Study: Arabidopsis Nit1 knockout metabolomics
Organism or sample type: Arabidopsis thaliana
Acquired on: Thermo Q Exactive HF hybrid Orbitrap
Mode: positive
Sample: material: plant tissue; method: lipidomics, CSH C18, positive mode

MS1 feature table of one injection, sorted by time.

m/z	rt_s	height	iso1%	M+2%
787.534	289	5.0e6	47	12
909.539	289	2.4e6	65	32
324.217	289	2.2e6	-	-
695.464	289	1.9e6	47	-
392.288	289	1.8e6	-	-
673.481	289	1.6e6	39	-
603.535	289	1.3e6	37	-
887.570	289	1.3e6	59	20
773.518	289	1.3e6	53	15
366.264	289	1.0e6	26	-
769.489	289	6.4e5	-	-
800.538	289	5.5e5	-	-
247.167	289	5.3e5	-	-
824.580	289	5.0e5	-	-
892.607	289	4.9e5	72	-
881.596	289	4.8e5	-	-
863.565	289	4.7e5	-	-
905.507	289	4.2e6	70	35
864.588	289	2.1e6	56	26
236.168	289	2.0e6	-	-
722.555	289	1.9e6	47	10
603.500	289	7.5e5	-	-
717.446	289	5.4e5	-	-
242.121	290	5.3e5	-	-
214.106	290	5.0e5	-	-
883.538	290	1.9e6	62	-
214.102	290	1.3e6	-	-
749.518	291	1.5e6	52	-
732.632	291	5.8e5	-	-
214.080	291	1.1e6	-	-
206.090	291	7.5e5	-	-
219.048	291	6.8e5	-	-
723.519	292	5.1e6	45	14
745.500	292	4.2e6	39	12
301.141	292	1.2e6	-	-
491.458	292	1.1e6	27	-
350.255	292	6.6e5	-	-
766.539	292	4.9e6	43	-
908.632	292	2.2e6	54	14
792.555	292	2.0e6	40	-
913.588	292	1.8e6	62	16
192.639	292	8.8e5	-	-
188.055	292	5.1e5	-	-
192.645	292	4.9e5	-	-
944.647	292	4.9e5	59	-
613.266	293	2.8e6	39	10
209.081	293	6.4e5	-	-
183.141	293	5.2e5	-	-
920.562	293	4.9e5	-	-
891.564	293	2.3e6	59	19
425.802	293	2.2e6	52	-
604.495	293	1.6e6	34	-
416.365	293	1.0e6	30	-
183.135	293	7.8e5	-	-
429.373	293	6.5e5	-	-
187.058	293	5.7e5	-	-
436.343	293	5.5e5	-	-
695.614	293	5.5e5	-	-
869.544	293	5.1e5	66	-
601.520	293	5.0e5	-	-
880.592	294	4.7e6	45	15
863.565	294	2.2e6	49	-
885.549	294	1.1e6	46	-
150.027	294	1.9e6	-	-
187.062	294	8.9e5	-	-
228.105	294	5.8e5	-	-
786.574	295	1.7e6	42	14
160.076	295	1.0e6	-	-
816.651	295	7.7e5	58	-
901.548	295	5.0e5	63	-
771.515	295	4.8e6	42	11
794.591	295	1.8e6	49	-
765.619	295	8.8e5	54	-
784.548	295	8.5e5	-	-
392.778	295	6.3e5	41	-
808.593	295	3.2e6	63	24
747.608	295	2.1e6	54	24
808.549	295	1.9e6	54	-
728.525	295	1.3e6	-	-
300.145	295	9.9e5	-	-
813.550	295	7.0e5	44	-
404.778	296	2.1e6	51	-
903.563	296	1.3e6	63	-
572.526	296	1.0e6	41	-
775.534	296	8.7e5	-	-
972.663	296	7.3e5	-	-
740.521	296	5.9e5	-	-
629.515	296	5.1e5	-	-
563.504	297	2.5e6	27	-
752.546	297	2.1e6	-	-
769.566	297	1.3e6	95	-
190.146	298	1.3e6	-	-
759.195	298	8.9e5	-	-
776.344	298	5.0e5	-	-
216.096	299	9.9e5	-	-
184.074	299	3.7e6	-	-
311.258	299	2.5e6	-	-
233.909	299	5.1e5	-	-
233.658	300	1.2e6	-	-
263.237	300	1.1e6	-	-
233.665	300	5.8e5	-	-
788.545	300	4.4e6	54	-
593.510	300	2.1e6	49	-
574.492	300	1.6e6	-	-
782.567	300	1.4e6	-	-
339.290	301	2.6e6	-	-
309.243	301	1.8e6	-	-
692.514	301	1.1e6	-	-
215.088	301	7.4e5	-	-
887.496	301	7.7e5	83	-
573.488	302	4.8e6	-	-
808.546	302	4.6e6	45	-
923.518	302	1.8e6	66	-
719.592	302	1.6e6	-	-
214.102	302	1.1e6	-	-
791.507	302	9.2e5	-	-
800.655	302	8.9e5	-	-
774.591	302	8.5e5	-	-
765.619	302	8.3e5	-	-
900.634	302	5.1e5	-	-
141.001	302	4.3e6	-	-
404.779	302	8.6e5	64	-
689.495	302	7.5e5	-	-
783.575	302	6.0e5	-	-
192.897	302	5.5e5	-	-
196.149	303	4.7e6	14	-
335.258	303	4.5e6	30	-
196.394	303	3.6e6	-	-
196.399	303	2.3e6	-	-
192.641	303	1.8e6	-	-
753.551	303	1.2e6	-	-
192.647	303	1.1e6	-	-
383.368	303	1.0e6	-	-
720.555	303	8.6e5	41	-
192.892	303	8.6e5	-	-
261.222	303	7.4e5	-	-
754.538	303	1.6e6	54	-
795.578	303	6.3e5	-	-
790.662	303	5.7e5	-	-
599.504	304	2.7e6	-	-
810.557	304	7.8e5	-	-
444.421	304	8.2e5	-	-
304.214	304	7.2e5	-	-
214.101	304	1.1e6	-	-
792.576	305	1.7e6	56	21
366.264	305	9.7e5	-	-
887.569	305	6.2e5	52	-
209.081	305	5.7e5	-	-
779.569	305	5.4e5	-	-
925.533	305	5.2e6	62	29
909.538	305	3.3e6	61	27
903.564	305	3.1e6	57	20
603.535	305	1.9e6	38	-
324.217	305	1.9e6	20	-
688.492	305	1.8e6	-	-
339.290	305	1.5e6	17	-
817.523	305	1.4e6	45	17
965.619	305	1.4e6	67	11
199.145	305	1.3e6	14	-
712.492	305	1.2e6	44	-
615.246	305	1.2e6	63	-
905.507	305	1.2e6	45	-
823.605	305	1.2e6	-	-
600.507	305	1.1e6	58	-
301.141	305	9.0e5	-	-
395.368	305	8.7e5	-	-
199.151	305	8.7e5	-	-
907.520	305	8.6e5	62	-
156.113	305	8.5e5	-	-
760.203	305	7.2e5	69	-
199.396	305	6.4e5	-	-
436.342	305	6.4e5	-	-
247.167	305	6.1e5	-	-
478.390	305	5.8e5	-	-
840.613	305	5.4e5	-	-
781.557	305	4.9e5	-	-
824.626	306	1.7e6	71	-
281.165	306	6.3e5	-	-
744.555	306	3.9e6	48	-
872.639	306	1.1e6	57	-
509.505	306	8.5e5	47	-
586.439	306	7.4e5	45	-
429.373	306	5.8e5	-	-
738.505	307	3.1e6	45	16
924.270	307	1.2e6	84	59
826.597	308	8.8e5	-	-
413.802	308	7.1e5	49	-
202.647	308	4.9e5	-	-
575.504	308	4.9e6	44	-
730.539	308	4.5e6	54	-
732.554	308	4.0e6	46	18
179.133	308	3.9e6	11	-
179.378	308	2.6e6	-	-
554.515	308	2.1e6	40	-
179.383	308	1.6e6	-	-
304.211	308	7.6e5	-	-
179.629	308	6.1e5	-	-
803.628	308	5.6e5	-	-
427.394	309	5.1e5	-	-
196.149	310	5.1e6	-	-
196.394	310	3.7e6	-	-
196.399	310	2.5e6	-	-
184.074	310	1.2e6	-	-
895.522	310	9.7e5	66	-
196.650	310	5.8e5	-	-
409.383	310	5.7e5	-	-
922.643	310	5.2e5	-	-
160.076	311	8.0e5	-	-
547.400	311	6.2e5	-	-
806.568	311	5.1e6	48	13
840.587	311	4.0e6	50	18
713.496	311	4.7e5	-	-
619.530	312	4.2e6	37	10
772.586	312	3.4e6	-	-
814.560	312	3.3e6	50	18
601.519	312	1.1e6	58	-
335.258	312	1.0e6	-	-
341.306	312	1.0e6	-	-
756.555	312	9.2e5	54	-
643.531	312	7.8e5	50	-
774.592	312	5.4e5	-	-
191.070	312	5.1e5	-	-
556.531	312	4.5e6	39	-
827.564	312	1.9e6	55	18
764.522	312	1.4e6	46	-
986.679	312	9.5e5	70	-
715.511	312	7.8e5	-	-
185.631	312	6.6e5	-	-
895.625	312	6.0e5	-	-
165.091	312	5.9e5	-	-
894.622	312	5.0e5	-	-
432.389	312	9.1e5	-	-
801.549	312	5.7e5	-	-
160.023	313	6.5e5	-	-
991.635	313	5.0e5	-	-
778.596	313	4.7e5	-	-
214.106	314	5.3e5	-	-
749.534	315	2.8e6	58	-
836.637	315	1.5e6	62	-
850.655	315	4.8e5	-	-
226.877	315	2.3e6	37	-
227.127	315	1.7e6	-	-
227.134	315	1.1e6	-	-
475.379	315	5.0e5	25	-
629.226	315	4.8e5	50	-
480.551	315	1.6e6	31	-
226.884	315	1.4e6	37	-
678.567	315	4.7e5	-	-
906.516	316	4.0e6	-	-
994.629	316	1.2e6	83	49
771.516	317	2.3e6	59	-
826.595	317	1.4e6	37	-
907.608	317	1.3e6	-	-
214.080	317	1.1e6	-	-
921.504	317	6.6e5	60	-
948.662	318	2.0e6	62	19
953.616	318	2.7e6	64	17
575.504	318	1.6e6	38	-
673.482	318	1.3e6	36	-
484.452	318	9.9e5	36	-
699.498	318	8.7e5	29	-
697.481	318	8.2e5	57	-
671.467	318	6.1e5	-	-
690.508	319	4.3e6	43	14
704.523	319	3.9e6	44	-
953.530	319	3.0e6	61	40
606.510	319	2.1e6	41	10
695.464	319	1.8e6	41	-
580.494	319	1.6e6	44	-
814.559	319	1.2e6	-	-
765.618	319	1.1e6	58	-
800.655	319	1.0e6	50	-
794.568	319	8.7e5	44	-
693.447	319	5.9e5	-	-
160.076	319	5.9e5	-	-
721.480	319	5.7e5	20	-
719.462	319	5.5e5	27	-
740.523	319	5.0e5	-	-
717.447	319	4.8e5	-	-
236.168	319	1.8e6	-	-
156.113	319	1.0e6	-	-
889.512	319	4.9e6	81	41
905.580	319	4.2e6	62	-
887.567	319	3.6e6	53	23
758.570	319	3.2e6	49	-
751.533	319	3.2e6	35	12
756.554	319	2.8e6	59	-
714.508	319	2.4e6	47	-
185.631	319	2.3e6	14	-
680.599	319	2.2e6	59	-
746.575	319	2.2e6	43	-
301.141	319	2.0e6	-	-
601.519	319	1.7e6	41	-
185.637	319	1.5e6	-	-
745.593	319	1.3e6	-	-
888.631	319	1.2e6	41	-
712.493	319	1.2e6	46	-
185.882	319	1.1e6	-	-
820.583	319	8.6e5	39	-
185.887	319	6.9e5	-	-
209.081	319	6.4e5	-	-
866.589	319	6.3e5	55	-
583.416	319	5.9e5	48	-
747.609	319	5.5e5	63	-
797.519	319	5.2e5	-	-
688.492	320	1.2e6	50	-
769.488	320	7.7e5	32	-
792.562	320	6.4e5	-	-
436.342	320	5.9e5	-	-
324.217	320	2.1e6	-	-
605.515	320	5.0e5	-	-
141.001	321	3.6e6	9	-
789.550	321	4.9e6	46	11
187.058	321	5.2e5	-	-
786.601	322	4.4e6	45	10
445.368	322	1.8e6	44	-
812.580	322	1.4e6	49	-
406.794	322	1.3e6	49	-
903.565	322	7.8e5	-	-
786.505	322	7.8e5	48	-
413.267	322	6.1e5	-	-
551.426	322	4.8e5	53	-
484.452	323	1.3e6	38	-
551.504	323	9.4e5	37	-
131.163	323	1.5e6	-	-
159.030	323	7.8e5	-	-
815.565	324	1.5e6	51	15
214.102	324	1.2e6	-	-
740.548	324	5.9e5	45	-
611.556	324	3.5e6	54	13
664.603	324	8.8e5	-	-
423.399	324	6.8e5	-	-
567.420	324	6.2e5	55	-
669.559	324	6.2e5	49	-
214.074	324	5.5e5	-	-
637.481	325	5.3e6	43	12
629.566	325	2.2e6	49	14
810.609	325	2.0e6	48	-
660.558	325	1.3e6	45	14
538.520	325	9.6e5	38	-
659.536	325	5.9e5	-	-
788.626	325	3.8e6	46	13
522.598	325	2.1e6	41	-
773.532	325	1.8e6	45	14
615.499	325	1.6e6	44	-
597.488	325	4.9e5	-	-
784.547	326	5.1e6	-	-
626.572	326	8.0e5	36	-
772.078	326	6.5e5	-	-
760.964	326	5.2e5	-	-
785.552	327	2.6e6	31	-
190.644	327	9.3e5	-	-
489.394	327	6.8e5	-	-
887.566	327	6.1e5	51	-
678.546	327	5.8e5	-	-
577.520	327	4.2e6	34	-
190.394	327	4.1e6	-	-
190.399	327	2.8e6	-	-
800.622	327	2.4e6	60	-
814.642	327	2.3e6	39	19
193.145	327	2.1e6	-	-
184.074	327	1.9e6	-	-
755.568	327	1.4e6	-	-
610.541	327	1.3e6	-	-
193.151	327	1.3e6	-	-
193.396	327	9.2e5	-	-
263.237	327	7.3e5	-	-
193.401	327	7.2e5	-	-
760.219	327	6.5e5	145	-
746.596	327	6.2e5	-	-
234.162	327	5.8e5	-	-
506.420	327	5.7e5	-	-
304.210	328	9.8e5	-	-
756.554	329	1.3e6	46	-
793.523	329	8.1e5	60	-
512.483	330	1.4e6	48	-
214.100	330	1.1e6	-	-
214.074	330	6.3e5	-	-
1194.819	330	4.3e6	75	32
808.584	330	2.1e6	45	-
301.141	330	1.7e6	19	-
279.153	330	5.1e5	-	-
854.591	330	5.0e5	-	-
556.531	331	3.2e6	33	7
214.102	331	1.3e6	-	-
141.001	331	4.1e6	-	-
163.133	331	1.7e6	-	-
214.080	331	1.5e6	-	-
619.530	332	1.2e6	46	-
906.516	332	9.5e5	-	-
601.519	332	9.0e5	39	-
826.641	332	6.0e5	50	-
227.127	332	4.9e5	-	-
929.504	333	2.4e6	66	39
392.288	333	2.0e6	-	-
886.556	333	1.2e6	-	-
692.523	333	9.5e5	42	-
840.656	333	7.9e5	51	-
226.877	333	6.6e5	35	-
629.226	333	4.8e5	47	-
